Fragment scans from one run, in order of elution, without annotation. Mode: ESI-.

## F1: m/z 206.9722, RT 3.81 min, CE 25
   Peak m/z Rel. Int. %
    162.982         100
    206.973          57

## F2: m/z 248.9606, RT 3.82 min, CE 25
   Peak m/z Rel. Int. %
    112.984         100

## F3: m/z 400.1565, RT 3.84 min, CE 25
   Peak m/z Rel. Int. %
    355.158         100
     99.924          72
    115.919          63
    144.923          28
    100.932          27
    116.927          25
    146.134          16
    160.068          15
     99.914          15

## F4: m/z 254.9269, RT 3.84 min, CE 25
   Peak m/z Rel. Int. %
    186.940         100
    254.926           9

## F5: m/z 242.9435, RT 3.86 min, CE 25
   Peak m/z Rel. Int. %
    174.955         100
    146.960          31

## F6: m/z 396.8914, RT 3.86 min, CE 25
   Peak m/z Rel. Int. %
    192.929         100
    146.922          81
     90.932          34
    112.985          14
    260.918          13
    102.932          12
    364.657          11
    192.891          11

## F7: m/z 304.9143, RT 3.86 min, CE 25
   Peak m/z Rel. Int. %
    174.955         100
    146.960          15
     97.479          12
    166.737           4
    101.144           4
    128.213           4

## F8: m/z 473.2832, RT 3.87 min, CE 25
   Peak m/z Rel. Int. %
    473.282         100
    413.860           4
    186.997           4
    241.965           4

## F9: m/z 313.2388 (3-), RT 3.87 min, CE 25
   Peak m/z Rel. Int. %
    313.239         100
     75.007         100
    244.898          82
    248.974          58
    629.784          43
    246.828          38
     75.445          35
    596.869          35
    174.955          33
     75.171          33
    277.439          31
    244.821          31
    132.527          30
    114.334          30

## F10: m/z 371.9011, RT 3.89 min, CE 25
   Peak m/z Rel. Int. %
    235.927         100
    236.015          85
    336.160          59
    340.166          55
    115.919          45
    105.935          39

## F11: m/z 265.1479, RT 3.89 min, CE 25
   Peak m/z Rel. Int. %
    265.148         100
     96.958           7
    210.268           4
    106.902           3
    209.779           3

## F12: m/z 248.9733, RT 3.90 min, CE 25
   Peak m/z Rel. Int. %
    248.973         100
    112.984           3

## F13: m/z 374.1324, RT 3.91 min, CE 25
   Peak m/z Rel. Int. %
    374.132         100
    338.156          28
    118.899          13
     99.924           7
    135.902           6
    116.927           2
    115.919           2
    134.894           2
    119.907           1
    312.250           1
    247.984           1
    118.048           1
    100.932           1
    301.147           1

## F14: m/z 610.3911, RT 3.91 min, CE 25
   Peak m/z Rel. Int. %
    355.158         100
    116.927          10
    355.203           4

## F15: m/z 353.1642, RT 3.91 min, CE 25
   Peak m/z Rel. Int. %
    353.164         100
    114.933          31
     97.929           9
    113.925           8
    200.097           4

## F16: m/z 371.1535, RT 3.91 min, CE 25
   Peak m/z Rel. Int. %
    371.153         100
    339.164          22
    115.919          13
    369.061           5
    166.924           5
    174.956           4

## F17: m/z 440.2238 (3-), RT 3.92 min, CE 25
   Peak m/z Rel. Int. %
    440.224         100
    235.926          45
     97.477          18
    155.951          14
    355.159          12
    614.693           7
    160.405           7
    320.963           6
    192.610           5
     79.361           5

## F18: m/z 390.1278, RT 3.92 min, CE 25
   Peak m/z Rel. Int. %
    355.158         100
    207.173          21
     83.943          20
    283.188          20
    184.230          20
    151.110          19
    105.856          18

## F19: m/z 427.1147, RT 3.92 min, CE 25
   Peak m/z Rel. Int. %
    395.125         100
    362.004           6
    174.955           6
    373.125           6

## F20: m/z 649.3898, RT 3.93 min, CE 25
   Peak m/z Rel. Int. %
    255.114         100
    571.413          30
    229.134          30
    114.037          15
    155.082          14
    174.055          13
    534.323          12
    158.027          11
    137.071           9
    158.060           7
    436.323           7
    560.531           7
    561.273           6
     98.023           6
    135.042           6

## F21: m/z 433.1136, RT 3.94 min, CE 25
   Peak m/z Rel. Int. %
    401.124         100
     97.479          11
    162.893           6
    162.594           4
    428.609           4
    102.944           3

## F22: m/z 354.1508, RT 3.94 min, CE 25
   Peak m/z Rel. Int. %
    354.149         100
     97.930          56
     99.924          16
    336.140          11
    114.933           9
    304.946           7
     83.931           7
    179.977           7

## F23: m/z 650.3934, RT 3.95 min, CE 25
   Peak m/z Rel. Int. %
    255.114         100
    572.413          93
    242.943          54
    256.118          49
    174.956          48
    229.134          38
    593.376          37
    122.982          27

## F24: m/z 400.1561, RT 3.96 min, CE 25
   Peak m/z Rel. Int. %
    355.158         100
    115.919          77
     99.925          67
    144.922          28
    100.932          28
    116.927          19
    173.901           7
    267.193           7
    133.081           7
     98.107           7
     76.938           6

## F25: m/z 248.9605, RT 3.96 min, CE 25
   Peak m/z Rel. Int. %
    112.984         100

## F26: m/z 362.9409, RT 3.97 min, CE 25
   Peak m/z Rel. Int. %
    158.978         100
     97.477          13
    130.367          13
    103.323          12
    104.221          11
    152.261          11
    303.076          11
    150.776          10

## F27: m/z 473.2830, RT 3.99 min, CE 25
   Peak m/z Rel. Int. %
    473.283         100
    190.770           6
    178.974           5
     86.057           5
    121.009           5
    159.812           5

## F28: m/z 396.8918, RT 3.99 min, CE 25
   Peak m/z Rel. Int. %
    192.928         100
    146.923          94
     90.932          32
    102.932          20
    146.933          14
     82.052          14
    133.948          14
     95.077          13
     84.059          13

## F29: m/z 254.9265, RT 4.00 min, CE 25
   Peak m/z Rel. Int. %
    186.940         100
     78.957          11

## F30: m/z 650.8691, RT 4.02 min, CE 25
   Peak m/z Rel. Int. %
    242.943         100
    174.955          77
    310.934          32
    537.728          21
    583.712          19
    325.361          17

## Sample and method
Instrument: Thermo Q Exactive Orbitrap
Method: negative ion mode
Run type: pooled QC
Sample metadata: sample source: Renal cancer cells (RCC4) Factor Value[Ion; material: Renal cancer cells (RCC4)
Project: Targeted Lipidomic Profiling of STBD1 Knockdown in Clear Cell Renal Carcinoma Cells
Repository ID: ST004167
